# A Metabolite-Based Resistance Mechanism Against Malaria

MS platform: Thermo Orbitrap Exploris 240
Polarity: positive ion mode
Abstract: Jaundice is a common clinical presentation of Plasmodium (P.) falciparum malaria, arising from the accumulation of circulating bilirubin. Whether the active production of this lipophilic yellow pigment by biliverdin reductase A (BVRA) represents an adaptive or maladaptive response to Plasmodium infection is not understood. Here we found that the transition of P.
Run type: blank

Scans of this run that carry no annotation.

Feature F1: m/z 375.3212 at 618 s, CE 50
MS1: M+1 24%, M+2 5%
63.5683[991] 91.9512[882] 98.3182[933]
181.6551[1000] 319.2571[849]

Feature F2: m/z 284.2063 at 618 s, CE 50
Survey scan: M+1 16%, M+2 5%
50.7038[1000] 66.5474[861] 73.8883[985]
103.1754[943] 112.4312[946]

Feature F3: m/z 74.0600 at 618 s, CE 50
46.0651[1000] 74.0600[67]

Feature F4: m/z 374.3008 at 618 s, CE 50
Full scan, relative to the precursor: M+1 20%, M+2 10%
148.4639[864] 168.1569[926] 170.9399[928]
316.5595[1000]

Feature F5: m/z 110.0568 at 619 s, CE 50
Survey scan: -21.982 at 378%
49.9955[307] 63.0483[1000] 110.0601[768]

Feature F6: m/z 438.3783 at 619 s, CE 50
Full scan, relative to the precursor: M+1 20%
54.4674[1000] 113.6834[904] 208.7156[997]
238.9174[858] 245.7245[884]

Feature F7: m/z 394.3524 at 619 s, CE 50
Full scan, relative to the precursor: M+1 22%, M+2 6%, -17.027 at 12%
50.9859[857] 96.0102[811] 115.9616[921]
366.4107[1000]

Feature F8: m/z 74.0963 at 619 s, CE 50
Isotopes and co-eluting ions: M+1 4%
46.0651[107] 74.0964[1000]

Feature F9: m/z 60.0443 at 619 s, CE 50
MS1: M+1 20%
42.0338[16] 43.0178[395] 60.0443[1000]

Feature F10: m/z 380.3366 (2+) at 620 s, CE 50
91.6374[1000] 134.2975[926] 136.0229[784]
212.2919[919] 215.8479[973]

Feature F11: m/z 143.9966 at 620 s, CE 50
56.9099[196] 72.0806[1000] 99.0905[177]

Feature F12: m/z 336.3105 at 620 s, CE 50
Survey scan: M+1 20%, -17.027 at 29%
56.2771[758] 74.4713[805] 110.1270[896]
126.8505[754] 226.4235[882] 251.7034[1000]

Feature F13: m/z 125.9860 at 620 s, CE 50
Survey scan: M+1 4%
56.0852[747] 84.9597[1000] 108.0444[826]
120.7358[739]

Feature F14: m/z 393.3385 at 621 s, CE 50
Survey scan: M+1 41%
54.7805[281] 58.2199[263] 126.7067[263]
133.7348[288] 228.4136[318] 322.2538[1000]

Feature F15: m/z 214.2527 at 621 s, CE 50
53.2000[402] 75.6342[405] 124.4441[422]
214.2533[1000]

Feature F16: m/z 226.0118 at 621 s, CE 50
50.7541[775] 110.0479[1000] 120.6695[752]
132.0883[780] 142.8674[803]

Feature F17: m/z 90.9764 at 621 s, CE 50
217.1607[1000] 261.8253[937]

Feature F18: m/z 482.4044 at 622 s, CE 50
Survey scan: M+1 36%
89.0599[1000] 93.1175[723] 354.6839[772]
380.0739[694] 406.8260[697]

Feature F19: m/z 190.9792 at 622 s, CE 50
45.7615[842] 47.7442[938] 51.5746[756]
95.2504[1000] 155.0261[887]

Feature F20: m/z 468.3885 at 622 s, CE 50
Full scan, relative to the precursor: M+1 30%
52.1720[788] 63.8591[777] 77.8873[928]
86.3865[825] 93.6355[918] 167.3967[933]
212.3843[1000] 242.9610[876]

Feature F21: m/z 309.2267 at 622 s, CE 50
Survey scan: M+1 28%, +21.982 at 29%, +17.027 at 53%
59.0492[1000] 69.5531[624] 73.3535[738]
74.8654[656] 77.6718[682] 93.4137[688]
248.6100[807]

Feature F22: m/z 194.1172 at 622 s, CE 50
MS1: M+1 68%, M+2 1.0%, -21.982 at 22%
58.0649[348] 107.0494[251] 135.0438[1000]
173.0050[73] 194.1174[559]

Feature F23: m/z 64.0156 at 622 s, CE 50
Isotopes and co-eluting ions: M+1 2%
45.3143[899] 58.3643[1000]

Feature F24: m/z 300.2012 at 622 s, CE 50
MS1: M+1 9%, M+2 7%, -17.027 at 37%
52.5427[958] 53.4198[1000] 55.9221[843]
126.6775[892] 152.8655[801]

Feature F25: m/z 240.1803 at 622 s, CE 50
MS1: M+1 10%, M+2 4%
61.3039[944] 62.5412[996] 67.7507[1000]
139.0881[938]

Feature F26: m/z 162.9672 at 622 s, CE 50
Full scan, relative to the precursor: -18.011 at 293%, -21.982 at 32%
45.9732[811] 47.4589[1000] 63.8344[797]
65.3802[832] 80.6102[838] 95.9794[881]
100.0099[905]

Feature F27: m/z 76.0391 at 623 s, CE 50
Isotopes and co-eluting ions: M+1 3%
46.9583[810] 76.0394[1000]

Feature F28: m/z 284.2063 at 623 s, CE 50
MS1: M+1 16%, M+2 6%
60.8708[793] 105.3508[1000] 106.9900[799]
159.7837[813] 231.3656[889]

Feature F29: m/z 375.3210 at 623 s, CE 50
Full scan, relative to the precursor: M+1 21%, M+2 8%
53.9819[845] 72.0577[1000] 281.1675[997]
347.2651[934]

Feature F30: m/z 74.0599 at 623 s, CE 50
46.0651[1000] 74.0601[53]

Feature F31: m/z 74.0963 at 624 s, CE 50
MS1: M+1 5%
46.0651[108] 74.0964[1000]

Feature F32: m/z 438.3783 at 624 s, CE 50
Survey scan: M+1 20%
94.6882[1000] 278.3191[942] 357.4458[990]

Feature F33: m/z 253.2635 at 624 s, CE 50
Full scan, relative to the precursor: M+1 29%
52.0709[572] 63.3132[565] 75.0117[690]
122.6941[576] 135.6544[591] 160.7379[683]
216.6994[600] 253.2654[1000]

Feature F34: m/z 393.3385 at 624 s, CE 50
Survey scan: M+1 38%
60.0811[833] 94.0259[1000] 296.7893[879]
323.2565[942]

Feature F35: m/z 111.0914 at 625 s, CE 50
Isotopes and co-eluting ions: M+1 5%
70.0650[182] 111.0916[1000]

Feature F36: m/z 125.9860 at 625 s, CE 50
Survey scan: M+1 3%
53.8684[1000] 66.2214[801] 81.0887[857]
81.4138[884] 81.6068[998] 90.8383[864]
96.8869[892]

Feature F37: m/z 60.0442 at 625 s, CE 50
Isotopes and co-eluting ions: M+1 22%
42.0336[18] 43.0178[359] 60.0443[1000]

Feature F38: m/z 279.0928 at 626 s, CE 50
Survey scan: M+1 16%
51.4553[676] 79.2375[635] 81.5190[656]
102.2818[692] 125.8923[756] 276.7947[812]
279.0924[1000]

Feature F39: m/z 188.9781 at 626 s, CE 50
44.4834[688] 51.6571[1000] 75.0704[759]
85.8360[685]

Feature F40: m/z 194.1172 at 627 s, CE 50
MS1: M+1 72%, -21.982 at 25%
58.0650[363] 107.0493[229] 135.0440[1000]
176.0711[98] 194.1174[586]

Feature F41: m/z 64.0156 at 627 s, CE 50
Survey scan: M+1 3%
58.2752[1000]

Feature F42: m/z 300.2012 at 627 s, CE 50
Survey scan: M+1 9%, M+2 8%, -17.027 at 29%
66.1984[923] 86.2558[765] 86.6911[1000]
149.5603[754] 173.8464[783] 177.4045[989]
204.3968[825]

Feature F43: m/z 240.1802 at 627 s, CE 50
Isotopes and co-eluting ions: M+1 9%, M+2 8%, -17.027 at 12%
55.0824[964] 73.4778[815] 81.3055[1000]
132.1455[894]

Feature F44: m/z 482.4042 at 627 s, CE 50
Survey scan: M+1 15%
65.0134[856] 66.3303[845] 78.7601[833]
93.6559[744] 129.5709[893] 137.8996[1000]

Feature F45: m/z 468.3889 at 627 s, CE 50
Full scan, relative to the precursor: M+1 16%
50.9016[775] 64.0456[738] 103.1226[681]
367.1782[1000]

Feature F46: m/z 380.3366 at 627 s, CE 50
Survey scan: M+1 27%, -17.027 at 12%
87.0893[1000] 112.3739[771] 120.1834[870]
197.2379[801]

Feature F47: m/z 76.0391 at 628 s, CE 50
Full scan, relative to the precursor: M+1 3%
76.0396[1000] 76.0940[422]

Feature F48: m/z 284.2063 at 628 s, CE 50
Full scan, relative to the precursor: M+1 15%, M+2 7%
52.7341[921] 60.0977[1000] 77.9701[885]
121.4271[879] 140.3045[849] 258.2615[859]

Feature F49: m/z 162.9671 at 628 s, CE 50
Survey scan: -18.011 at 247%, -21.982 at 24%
44.7373[997] 64.3735[962] 89.7731[873]
92.8482[1000] 109.0794[892]

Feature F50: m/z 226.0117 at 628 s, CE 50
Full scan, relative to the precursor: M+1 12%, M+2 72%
61.8554[896] 87.5775[982] 101.9706[968]
150.7505[981] 151.7532[1000] 174.8110[876]
190.3298[895]

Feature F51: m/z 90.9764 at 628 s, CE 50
45.9979[1000] 48.0146[788] 51.3310[732]
51.6222[942] 54.0232[846] 55.1251[761]
